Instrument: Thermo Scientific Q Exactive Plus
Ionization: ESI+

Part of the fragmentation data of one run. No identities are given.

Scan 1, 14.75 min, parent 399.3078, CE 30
m/z | 399.3080 | 399.4162 | 399.2236 | 399.1987
INTENSITY | 100 | 1 | 1 | 1

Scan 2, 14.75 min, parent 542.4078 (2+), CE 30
m/z | 117.0909 | 175.1327 | 233.1747 | 115.0751 | 101.0596 | 87.0441 | 89.0596 | 85.1012 | 291.2172 | 99.0802 | 133.0858 | 776.5663 | 349.2573 | 834.6081 | 525.3900 | 101.0961 | 204.1539 | 141.1632
INTENSITY | 100 | 46 | 30 | 19 | 18 | 18 | 17 | 15 | 14 | 12 | 9 | 8 | 8 | 7 | 7 | 7 | 7 | 4

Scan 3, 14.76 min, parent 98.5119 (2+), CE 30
m/z | 67.8949 | 72.9374 | 56.9428 | 90.9475 | 113.9636 | 57.9353 | 126.8321 | 55.9350 | 95.6016 | 179.3430 | 51.9402 | 152.0920 | 77.1560 | 190.1324 | 94.1838 | 50.7447 | 80.2475
INTENSITY | 100 | 64 | 44 | 29 | 24 | 20 | 17 | 13 | 12 | 12 | 12 | 12 | 12 | 11 | 11 | 11 | 11

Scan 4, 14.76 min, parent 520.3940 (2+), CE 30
m/z | 264.2683 | 117.0909 | 175.1326 | 233.1745 | 115.0752 | 87.0441 | 291.2168 | 282.2769 | 236.2370 | 252.2688 | 101.0597 | 99.0804 | 204.1540 | 265.2719 | 502.4973 | 407.3003 | 349.2582 | 157.1225
INTENSITY | 100 | 69 | 40 | 22 | 16 | 15 | 11 | 10 | 9 | 8 | 8 | 7 | 7 | 7 | 7 | 6 | 6 | 6

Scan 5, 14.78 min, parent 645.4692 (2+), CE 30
m/z | 645.4695 | 117.0910 | 89.0598 | 175.1324 | 133.0859 | 115.0751 | 601.4818
INTENSITY | 100 | 1 | 1 | 1 | 1 | 1 | 1

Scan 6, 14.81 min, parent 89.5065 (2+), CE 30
m/z | 113.9636 | 87.0041 | 131.9742 | 72.9376 | 98.5120 | 96.0092 | 154.9901 | 108.9583 | 87.5053 | 55.9350 | 110.0201 | 77.9991 | 89.5069 | 75.4963 | 84.5014 | 86.5058 | 112.9665 | 72.0813
INTENSITY | 100 | 79 | 63 | 30 | 23 | 16 | 15 | 11 | 5 | 4 | 4 | 4 | 3 | 3 | 3 | 3 | 2 | 2

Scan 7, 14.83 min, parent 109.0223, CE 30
m/z | 70.2290 | 53.7650 | 101.9332 | 74.1609
INTENSITY | 100 | 96 | 91 | 90

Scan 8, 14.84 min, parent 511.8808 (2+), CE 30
m/z | 117.0909 | 175.1326 | 87.0441 | 233.1752 | 115.0752 | 85.1014 | 89.0596 | 133.0858 | 101.0597 | 99.0804 | 291.2172 | 204.1533 | 71.0859 | 495.3865 | 97.4235 | 157.1223 | 108.0857 | 101.0959
INTENSITY | 100 | 57 | 36 | 35 | 27 | 21 | 21 | 19 | 16 | 16 | 16 | 14 | 13 | 12 | 11 | 10 | 9 | 8

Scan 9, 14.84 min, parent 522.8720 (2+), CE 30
m/z | 117.0909 | 737.5034 | 795.5479 | 186.1241 | 853.5826 | 175.1329 | 81.0312 | 679.4538 | 233.1738 | 738.5041 | 215.1446 | 115.0751 | 389.2502 | 447.2950 | 621.4164 | 563.3760 | 796.5417 | 854.5839
INTENSITY | 100 | 61 | 51 | 44 | 40 | 40 | 39 | 38 | 28 | 22 | 22 | 22 | 20 | 19 | 17 | 16 | 16 | 15

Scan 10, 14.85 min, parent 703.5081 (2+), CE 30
m/z | 184.0734 | 117.0910 | 175.1329 | 133.0858 | 115.0753 | 233.1750 | 110.0362 | 177.1123 | 193.0497 | 101.0597 | 99.0805 | 1040.7268 | 157.1222 | 982.6956 | 1098.7585 | 125.0001 | 291.2175 | 206.0574
INTENSITY | 100 | 58 | 35 | 26 | 23 | 18 | 14 | 10 | 10 | 10 | 7 | 6 | 6 | 6 | 5 | 5 | 5 | 5

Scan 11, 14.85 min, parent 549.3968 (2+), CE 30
m/z | 87.0442 | 117.0911 | 115.0756 | 175.1329 | 203.1283 | 89.0598 | 233.1747 | 101.0596 | 101.0961 | 157.1225 | 97.4252 | 145.0856 | 88.0476 | 133.0858 | 99.0806 | 81.0702 | 103.0756 | 190.4301
INTENSITY | 100 | 24 | 11 | 11 | 8 | 5 | 4 | 4 | 4 | 4 | 4 | 3 | 3 | 3 | 3 | 3 | 3 | 3

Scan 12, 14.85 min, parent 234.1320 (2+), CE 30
m/z | 188.0003 | 164.9844 | 57.0704 | 71.0860 | 85.1014 | 95.0854 | 113.9637 | 81.0700 | 109.1012 | 83.0856 | 68.3186 | 189.0032 | 67.0547 | 131.9741 | 69.0704 | 134.9737 | 97.4245 | 146.9742
INTENSITY | 100 | 52 | 27 | 23 | 16 | 13 | 11 | 10 | 7 | 7 | 7 | 7 | 6 | 5 | 4 | 4 | 4 | 4

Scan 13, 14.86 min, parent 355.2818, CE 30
m/z | 355.2817
INTENSITY | 100

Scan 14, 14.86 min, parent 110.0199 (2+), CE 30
m/z | 69.5649 | 58.8612 | 51.6269 | 123.3108 | 86.7177 | 60.6313 | 50.8797
INTENSITY | 100 | 46 | 45 | 42 | 42 | 41 | 40

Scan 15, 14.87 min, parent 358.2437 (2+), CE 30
m/z | 403.2136 | 57.0705 | 164.9844 | 71.0859 | 95.0854 | 85.1012 | 329.1769 | 477.2510 | 459.2409 | 313.2737 | 81.0700 | 347.1880 | 109.1011 | 83.0856 | 239.2367 | 385.2026 | 146.9739 | 67.0546
INTENSITY | 100 | 81 | 67 | 63 | 52 | 43 | 31 | 30 | 30 | 30 | 29 | 29 | 26 | 23 | 23 | 21 | 21 | 19

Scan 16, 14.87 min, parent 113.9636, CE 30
m/z | 68.1405 | 68.1365 | 97.4274 | 97.4210 | 87.8911 | 70.5596 | 74.6765 | 96.5036 | 51.1460 | 59.6862
INTENSITY | 100 | 77 | 71 | 62 | 34 | 31 | 31 | 30 | 29 | 28

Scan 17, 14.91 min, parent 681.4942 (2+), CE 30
m/z | 117.0909 | 175.1328 | 115.0753 | 133.0859 | 233.1747 | 681.4955 | 101.0597 | 157.1225 | 110.0362 | 177.1120 | 193.0495 | 99.0803 | 283.1751 | 1054.7284 | 996.6930 | 101.0960 | 880.6123 | 149.0232
INTENSITY | 100 | 49 | 43 | 31 | 24 | 21 | 17 | 13 | 12 | 12 | 11 | 11 | 10 | 9 | 8 | 8 | 7 | 7

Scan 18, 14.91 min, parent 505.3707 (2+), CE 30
m/z | 87.0441 | 117.0909 | 175.1327 | 233.1742 | 115.0752 | 101.0596 | 97.4253 | 760.5359 | 99.0804 | 101.0962 | 291.2164 | 203.1275 | 818.5798 | 702.4959 | 157.1223 | 407.2986 | 108.0857 | 761.5447
INTENSITY | 100 | 76 | 34 | 17 | 16 | 14 | 10 | 10 | 9 | 8 | 8 | 7 | 7 | 7 | 6 | 6 | 4 | 4

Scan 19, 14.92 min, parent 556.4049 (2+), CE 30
m/z | 117.0909 | 175.1329 | 233.1745 | 87.0441 | 115.0753 | 131.0702 | 89.0597 | 99.0807 | 157.1225 | 291.2165 | 97.4270 | 101.0961 | 371.2285 | 407.2983 | 108.0855 | 133.0856 | 349.2583 | 262.1942
INTENSITY | 100 | 63 | 53 | 53 | 48 | 44 | 20 | 17 | 16 | 15 | 15 | 12 | 11 | 11 | 10 | 10 | 9 | 8

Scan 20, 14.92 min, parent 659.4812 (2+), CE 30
m/z | 117.0909 | 175.1327 | 115.0753 | 133.0858 | 233.1741 | 101.0596 | 99.0804 | 193.0492 | 157.1224 | 1010.7123 | 110.0363 | 291.2163 | 177.1114 | 237.0752 | 952.6640 | 894.6345 | 239.1482 | 206.0577
INTENSITY | 100 | 50 | 45 | 34 | 21 | 19 | 12 | 12 | 10 | 9 | 9 | 7 | 7 | 7 | 7 | 7 | 6 | 6

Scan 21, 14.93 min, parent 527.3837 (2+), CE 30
m/z | 87.0442 | 117.0910 | 89.0597 | 115.0754 | 85.1016 | 175.1326 | 97.4272 | 203.1275 | 233.1749 | 133.0860 | 237.0763 | 99.0803 | 157.1219 | 510.4086 | 97.4204 | 73.0290 | 101.0962 | 101.0596
INTENSITY | 100 | 24 | 14 | 13 | 11 | 10 | 6 | 6 | 6 | 6 | 6 | 4 | 4 | 4 | 4 | 3 | 3 | 3

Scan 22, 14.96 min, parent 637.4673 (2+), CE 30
m/z | 117.0910 | 175.1329 | 115.0753 | 233.1747 | 89.0597 | 133.0858 | 637.4700 | 97.4236 | 908.6524 | 966.6939 | 101.0600 | 99.0804 | 850.6003 | 157.1225 | 177.1123 | 108.0858 | 407.3002 | 193.0498
INTENSITY | 100 | 49 | 29 | 29 | 19 | 14 | 12 | 11 | 11 | 10 | 10 | 10 | 9 | 8 | 8 | 7 | 7 | 7

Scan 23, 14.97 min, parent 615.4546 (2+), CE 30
m/z | 117.0910 | 175.1326 | 115.0753 | 233.1749 | 89.0596 | 87.0442 | 101.0596 | 133.0856 | 99.0803 | 864.6233 | 980.7044 | 922.6617 | 101.0959 | 291.2161 | 407.3006 | 97.4224 | 118.0942 | 157.1223
INTENSITY | 100 | 54 | 32 | 27 | 26 | 25 | 23 | 19 | 12 | 11 | 10 | 10 | 9 | 9 | 8 | 8 | 8 | 5

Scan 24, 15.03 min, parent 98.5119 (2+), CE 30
m/z | 67.8957 | 72.9376 | 56.9429 | 90.9478 | 81.0703 | 113.9637 | 118.1692 | 55.9350 | 50.8458 | 108.9585 | 161.6007 | 149.6782 | 176.4316 | 162.9505 | 87.5190 | 58.9851
INTENSITY | 100 | 85 | 53 | 45 | 19 | 18 | 15 | 14 | 14 | 13 | 13 | 12 | 12 | 12 | 12 | 11

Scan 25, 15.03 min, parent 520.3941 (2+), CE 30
m/z | 117.0910 | 115.0753 | 87.0442 | 175.1329 | 233.1749 | 108.0857 | 99.0804 | 157.1226 | 291.2166 | 204.1541 | 101.0960 | 262.1961 | 503.3693 | 97.0648 | 137.1064 | 407.3015 | 349.2593 | 116.0787
INTENSITY | 100 | 71 | 68 | 66 | 49 | 28 | 27 | 21 | 21 | 19 | 17 | 15 | 14 | 13 | 10 | 10 | 8 | 8

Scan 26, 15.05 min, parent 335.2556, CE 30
m/z | 335.2556 | 72.9098
INTENSITY | 100 | 1

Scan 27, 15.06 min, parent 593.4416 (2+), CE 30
m/z | 117.0909 | 175.1329 | 115.0753 | 233.1750 | 87.0441 | 157.1223 | 101.0599 | 89.0599 | 99.0804 | 291.2168 | 101.0962 | 97.4240 | 97.0647 | 820.5938 | 108.0857 | 878.6371 | 118.0941 | 584.9263
INTENSITY | 100 | 47 | 40 | 24 | 24 | 12 | 12 | 12 | 9 | 9 | 8 | 8 | 7 | 7 | 7 | 6 | 6 | 6

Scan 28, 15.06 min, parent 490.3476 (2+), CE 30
m/z | 87.0441 | 117.0909 | 115.0754 | 175.1324 | 233.1744 | 101.0960 | 97.4227 | 99.0805 | 221.1389 | 157.1224 | 203.1277 | 395.2650 | 88.0475 | 490.3513 | 159.1379 | 291.2145 | 653.1280 | 214.2478
INTENSITY | 100 | 18 | 11 | 8 | 6 | 6 | 6 | 5 | 5 | 5 | 5 | 4 | 4 | 3 | 3 | 3 | 2 | 2

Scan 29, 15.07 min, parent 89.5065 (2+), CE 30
m/z | 113.9636 | 87.0041 | 131.9742 | 72.9375 | 98.5120 | 96.0092 | 154.9901 | 108.9584 | 67.8423 | 77.9992 | 97.4228 | 55.9350 | 75.4965 | 110.0203 | 84.5015 | 114.9661 | 66.4913 | 71.9298
INTENSITY | 100 | 92 | 64 | 28 | 21 | 17 | 15 | 14 | 12 | 6 | 5 | 5 | 5 | 4 | 3 | 3 | 2 | 2

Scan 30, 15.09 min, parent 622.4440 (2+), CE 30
m/z | 87.0441 | 117.0910 | 175.1329 | 89.0598 | 101.0597 | 115.0753 | 133.0860 | 233.1754 | 622.4470 | 569.4585 | 157.1223 | 203.1278 | 99.0805 | 587.4692 | 101.0961 | 850.6083 | 551.4468 | 908.6485
INTENSITY | 100 | 29 | 17 | 15 | 13 | 13 | 12 | 11 | 11 | 10 | 8 | 8 | 6 | 6 | 6 | 6 | 6 | 6

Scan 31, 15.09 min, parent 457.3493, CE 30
m/z | 457.3496 | 94.9585
INTENSITY | 100 | 1

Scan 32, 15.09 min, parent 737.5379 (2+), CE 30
m/z | 117.0910 | 175.1330 | 115.0754 | 133.0859 | 233.1747 | 110.0361 | 157.1227 | 193.0487 | 737.5320 | 206.0573 | 291.2164 | 237.0750 | 149.0233 | 281.1018 | 177.1117 | 302.0789 | 159.1381 | 255.6852
INTENSITY | 100 | 81 | 62 | 48 | 38 | 31 | 29 | 23 | 20 | 19 | 17 | 16 | 15 | 14 | 13 | 11 | 11 | 10

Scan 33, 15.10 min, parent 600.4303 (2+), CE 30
m/z | 87.0441 | 117.0909 | 600.4386 | 115.0753 | 133.0858 | 175.1326 | 283.2626 | 89.0595 | 233.1752 | 203.1276 | 344.3157 | 99.0804 | 157.1224 | 101.0596 | 97.4223 | 291.2168 | 864.6216 | 806.5867
INTENSITY | 100 | 35 | 17 | 15 | 14 | 14 | 13 | 13 | 12 | 11 | 8 | 7 | 7 | 6 | 6 | 5 | 5 | 4

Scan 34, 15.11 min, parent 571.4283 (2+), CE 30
m/z | 117.0909 | 175.1326 | 87.0441 | 115.0752 | 233.1751 | 89.0599 | 101.0596 | 133.0858 | 99.0804 | 291.2171 | 101.0961 | 349.2567 | 563.4156 | 103.0751 | 204.1545 | 157.1221 | 892.6573 | 97.0648
INTENSITY | 100 | 49 | 45 | 37 | 30 | 14 | 13 | 12 | 11 | 11 | 9 | 7 | 7 | 7 | 6 | 6 | 6 | 6

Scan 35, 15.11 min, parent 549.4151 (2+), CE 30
m/z | 117.0909 | 175.1328 | 233.1751 | 101.0596 | 115.0754 | 87.0441 | 291.2166 | 99.0803 | 157.1223 | 204.1539 | 349.2580 | 848.6254 | 407.2998 | 732.5370 | 101.0961 | 465.3449 | 771.6877 | 790.5905
INTENSITY | 100 | 65 | 39 | 35 | 33 | 24 | 15 | 13 | 12 | 12 | 11 | 8 | 7 | 7 | 7 | 6 | 6 | 6

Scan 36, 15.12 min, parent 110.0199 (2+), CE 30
m/z | 70.0799 | 97.4241 | 180.1527 | 65.1910 | 93.8442 | 66.8616 | 162.0492 | 181.3302 | 126.6742 | 91.8422 | 202.7883
INTENSITY | 100 | 57 | 55 | 55 | 54 | 53 | 52 | 50 | 48 | 47 | 46

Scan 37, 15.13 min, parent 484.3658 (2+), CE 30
m/z | 85.1014 | 89.0598 | 71.0860 | 133.0860 | 636.4150 | 67.8189 | 117.0911 | 141.1638 | 87.0442 | 694.4603 | 578.3765 | 97.4235 | 561.3469 | 99.1166 | 177.1123 | 101.0595 | 752.5037 | 637.4208
INTENSITY | 100 | 99 | 79 | 44 | 34 | 33 | 30 | 21 | 20 | 20 | 18 | 15 | 14 | 13 | 11 | 11 | 9 | 8

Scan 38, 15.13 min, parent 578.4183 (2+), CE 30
m/z | 87.0442 | 117.0911 | 115.0754 | 175.1331 | 101.0596 | 233.1750 | 89.0599 | 300.2895 | 203.1276 | 99.0805 | 157.1225 | 97.4223 | 820.5982 | 133.0856 | 97.4289 | 101.0959 | 261.1714 | 255.6859
INTENSITY | 100 | 26 | 12 | 11 | 10 | 8 | 8 | 7 | 7 | 6 | 6 | 5 | 5 | 4 | 4 | 4 | 4 | 3

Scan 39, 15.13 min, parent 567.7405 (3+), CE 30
m/z | 133.0860 | 175.1333 | 117.0909 | 177.1121 | 547.3363 | 771.7794 | 1544.8152 | 233.1749 | 157.1225 | 916.9806 | 417.7049 | 251.4122 | 206.5602 | 193.3943 | 271.9048 | 348.9183
INTENSITY | 100 | 85 | 84 | 48 | 30 | 28 | 27 | 26 | 22 | 19 | 18 | 17 | 17 | 17 | 17 | 15

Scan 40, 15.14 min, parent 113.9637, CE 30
m/z | 67.8503 | 67.8545 | 97.4236 | 107.2101 | 91.8663 | 106.5279 | 106.6917
INTENSITY | 100 | 98 | 94 | 20 | 20 | 20 | 19

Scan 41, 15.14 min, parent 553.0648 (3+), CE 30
m/z | 117.0910 | 175.1327 | 133.0857 | 115.0751 | 233.1748 | 177.1116 | 157.1228 | 578.3749 | 752.5034 | 291.2162 | 636.4163 | 503.3088 | 770.7709 | 694.4576 | 561.3480 | 288.2663 | 680.7993 | 190.6286
INTENSITY | 100 | 88 | 69 | 68 | 45 | 37 | 29 | 26 | 24 | 24 | 23 | 21 | 20 | 19 | 18 | 18 | 17 | 16

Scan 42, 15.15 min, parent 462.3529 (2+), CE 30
m/z | 89.0598 | 71.0860 | 85.1013 | 133.0859 | 117.0910 | 87.0440 | 592.3879 | 517.3201 | 650.4297 | 141.1635 | 534.3503 | 177.1122 | 99.1167 | 633.4056 | 651.4386 | 83.0858 | 708.4717 | 69.0703
INTENSITY | 100 | 95 | 93 | 49 | 35 | 24 | 20 | 18 | 17 | 16 | 15 | 15 | 10 | 10 | 9 | 8 | 8 | 8

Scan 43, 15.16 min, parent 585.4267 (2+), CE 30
m/z | 117.0910 | 115.0754 | 87.0443 | 175.1332 | 131.0704 | 233.1754 | 89.0597 | 133.0859 | 157.1227 | 99.0803 | 101.0962 | 85.1014 | 291.2163 | 189.1120 | 283.2621 | 407.3013 | 240.1646 | 568.4456
INTENSITY | 100 | 83 | 79 | 59 | 53 | 42 | 36 | 24 | 19 | 18 | 18 | 18 | 14 | 14 | 12 | 12 | 11 | 11

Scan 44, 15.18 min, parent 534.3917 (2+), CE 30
m/z | 101.0597 | 87.0443 | 117.0910 | 233.1742 | 175.1328 | 115.0753 | 597.5580 | 99.0803 | 576.4936 | 217.1434 | 101.0961 | 177.0511 | 99.1626 | 136.0858 | 343.1602 | 106.8214
INTENSITY | 100 | 36 | 22 | 15 | 14 | 9 | 5 | 5 | 5 | 5 | 5 | 5 | 4 | 4 | 4 | 4

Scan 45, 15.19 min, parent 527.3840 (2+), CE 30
m/z | 117.0911 | 115.0753 | 175.1331 | 233.1756 | 221.0816 | 87.0441 | 101.0597 | 101.0966 | 99.0804 | 97.4245 | 772.3466 | 157.1225 | 73.0651 | 291.2169 | 133.0853 | 349.2577 | 108.0857 | 309.2317
INTENSITY | 100 | 67 | 64 | 56 | 52 | 42 | 24 | 23 | 22 | 22 | 20 | 20 | 19 | 19 | 17 | 14 | 14 | 13

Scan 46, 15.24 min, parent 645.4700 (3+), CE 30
m/z | 645.4699 | 175.1328 | 133.0854 | 233.1757
INTENSITY | 100 | 1 | 1 | 1

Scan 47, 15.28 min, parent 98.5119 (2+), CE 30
m/z | 72.9375 | 56.9428 | 90.9475 | 70.3345 | 118.3379 | 56.4982 | 90.4650 | 56.6058
INTENSITY | 100 | 61 | 41 | 33 | 32 | 30 | 28 | 25

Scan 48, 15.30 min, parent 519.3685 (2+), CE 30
m/z | 87.0441 | 117.0911 | 97.4252 | 115.0750 | 203.1277 | 157.1223 | 99.0804 | 233.1744 | 175.1324 | 145.0855 | 101.0963 | 771.4698 | 88.0475 | 760.5430 | 302.1284 | 395.2642 | 159.1376 | 89.0603
INTENSITY | 100 | 13 | 10 | 8 | 6 | 5 | 5 | 5 | 5 | 3 | 3 | 3 | 3 | 3 | 2 | 2 | 2 | 2

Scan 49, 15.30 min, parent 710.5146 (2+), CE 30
m/z | 117.0909 | 115.0752 | 175.1330 | 133.0859 | 233.1751 | 157.1221 | 101.0597 | 110.0363 | 193.0498 | 237.0751 | 177.1122 | 99.0803 | 281.1028 | 1054.7367 | 938.6499 | 283.1751 | 206.0569 | 291.2161
INTENSITY | 100 | 50 | 48 | 38 | 25 | 21 | 18 | 17 | 14 | 12 | 12 | 11 | 11 | 10 | 10 | 9 | 9 | 9

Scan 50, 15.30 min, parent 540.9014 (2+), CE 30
m/z | 117.0910 | 175.1330 | 87.0442 | 115.0753 | 233.1751 | 108.0856 | 99.0804 | 89.0598 | 204.1541 | 101.0961 | 85.1015 | 133.0857 | 291.2169 | 157.1225 | 327.2008 | 349.2582 | 771.7131 | 118.0945
INTENSITY | 100 | 61 | 55 | 41 | 33 | 31 | 21 | 17 | 17 | 15 | 15 | 15 | 13 | 12 | 12 | 8 | 8 | 7

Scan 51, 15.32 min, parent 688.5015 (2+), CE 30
m/z | 117.0910 | 175.1328 | 115.0752 | 133.0860 | 233.1748 | 157.1223 | 97.4228 | 291.2158 | 1010.7130 | 952.6716 | 101.0598 | 349.2574 | 177.1117 | 1068.7593 | 99.0805 | 239.1496 | 407.3023 | 894.6374
INTENSITY | 100 | 47 | 41 | 40 | 37 | 17 | 16 | 13 | 11 | 10 | 10 | 10 | 9 | 9 | 9 | 7 | 7 | 7

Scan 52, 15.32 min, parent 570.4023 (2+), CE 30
m/z | 87.0442 | 117.0911 | 115.0753 | 175.1329 | 89.0598 | 133.0859 | 131.0703 | 157.1223 | 233.1749 | 371.2292 | 99.0810 | 85.1013 | 284.7050 | 203.1262 | 97.0647 | 108.0858 | 937.6315 | 613.2567
INTENSITY | 100 | 43 | 31 | 26 | 22 | 17 | 16 | 13 | 12 | 11 | 11 | 10 | 9 | 8 | 7 | 7 | 6 | 6

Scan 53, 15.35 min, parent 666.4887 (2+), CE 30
m/z | 117.0911 | 175.1329 | 115.0754 | 233.1749 | 133.0860 | 666.4802 | 97.4248 | 99.0805 | 101.0597 | 157.1227 | 171.1380 | 97.0650 | 101.0960 | 966.6841 | 908.6438 | 1024.7280 | 291.2175 | 657.9752
INTENSITY | 100 | 56 | 51 | 27 | 23 | 21 | 20 | 17 | 15 | 12 | 11 | 11 | 10 | 10 | 9 | 9 | 8 | 8

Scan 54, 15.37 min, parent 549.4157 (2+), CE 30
m/z | 117.0910 | 175.1330 | 233.1749 | 87.0441 | 115.0753 | 108.0858 | 291.2168 | 99.0803 | 204.1535 | 262.1957 | 157.1227 | 349.2583 | 101.0960 | 97.4262 | 407.2992 | 241.6872 | 137.1065 | 367.2697
INTENSITY | 100 | 66 | 59 | 52 | 49 | 27 | 22 | 22 | 21 | 20 | 16 | 15 | 12 | 12 | 10 | 10 | 8 | 8

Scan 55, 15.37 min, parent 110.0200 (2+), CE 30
m/z | 62.9937 | 67.1115 | 66.4504 | 205.1928 | 75.6457 | 112.1993 | 138.4277
INTENSITY | 100 | 98 | 94 | 94 | 91 | 90 | 84

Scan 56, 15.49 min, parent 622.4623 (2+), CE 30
m/z | 117.0910 | 175.1329 | 115.0752 | 233.1743 | 87.0441 | 97.4249 | 99.0804 | 89.0599 | 157.1229 | 291.2155 | 101.0962 | 241.6880 | 349.2590 | 613.9500 | 936.6816 | 878.6349 | 771.5381 | 118.0940
INTENSITY | 100 | 63 | 54 | 41 | 41 | 29 | 20 | 16 | 16 | 14 | 13 | 12 | 11 | 10 | 10 | 10 | 9 | 9

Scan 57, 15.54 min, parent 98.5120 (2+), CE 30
m/z | 180.4923 | 134.1785 | 56.9429 | 65.1551 | 83.6041 | 60.0942 | 53.9415
INTENSITY | 100 | 92 | 81 | 76 | 74 | 71 | 69

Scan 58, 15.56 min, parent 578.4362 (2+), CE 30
m/z | 117.0909 | 115.0752 | 175.1329 | 233.1747 | 87.0441 | 97.4229 | 99.0803 | 116.0786 | 157.1223 | 848.6279 | 101.0964 | 407.3024 | 118.0947 | 97.0648 | 81.0704 | 137.1072 | 291.2156 | 367.2658
INTENSITY | 100 | 64 | 50 | 40 | 32 | 24 | 17 | 12 | 11 | 11 | 10 | 9 | 9 | 8 | 8 | 7 | 7 | 7

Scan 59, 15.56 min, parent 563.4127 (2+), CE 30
m/z | 87.0441 | 117.0909 | 115.0753 | 175.1328 | 233.1747 | 101.0596 | 157.1222 | 97.0647 | 99.0802 | 101.0960 | 116.0790 | 203.1279 | 563.4057 | 876.6243 | 240.6801 | 818.5786 | 159.1384 | 407.3012
INTENSITY | 100 | 53 | 40 | 26 | 17 | 16 | 11 | 9 | 8 | 6 | 6 | 5 | 5 | 5 | 5 | 4 | 4 | 4

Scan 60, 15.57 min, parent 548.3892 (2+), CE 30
m/z | 87.0441 | 117.0911 | 97.4234 | 175.1332 | 115.0755 | 233.1752 | 157.1223 | 99.0806 | 203.1271 | 965.0240 | 88.0476 | 548.3944 | 221.1389 | 395.2644 | 101.0961 | 771.7383 | 133.0860 | 874.7942
INTENSITY | 100 | 15 | 12 | 10 | 10 | 8 | 7 | 7 | 5 | 4 | 4 | 4 | 4 | 3 | 3 | 3 | 3 | 3
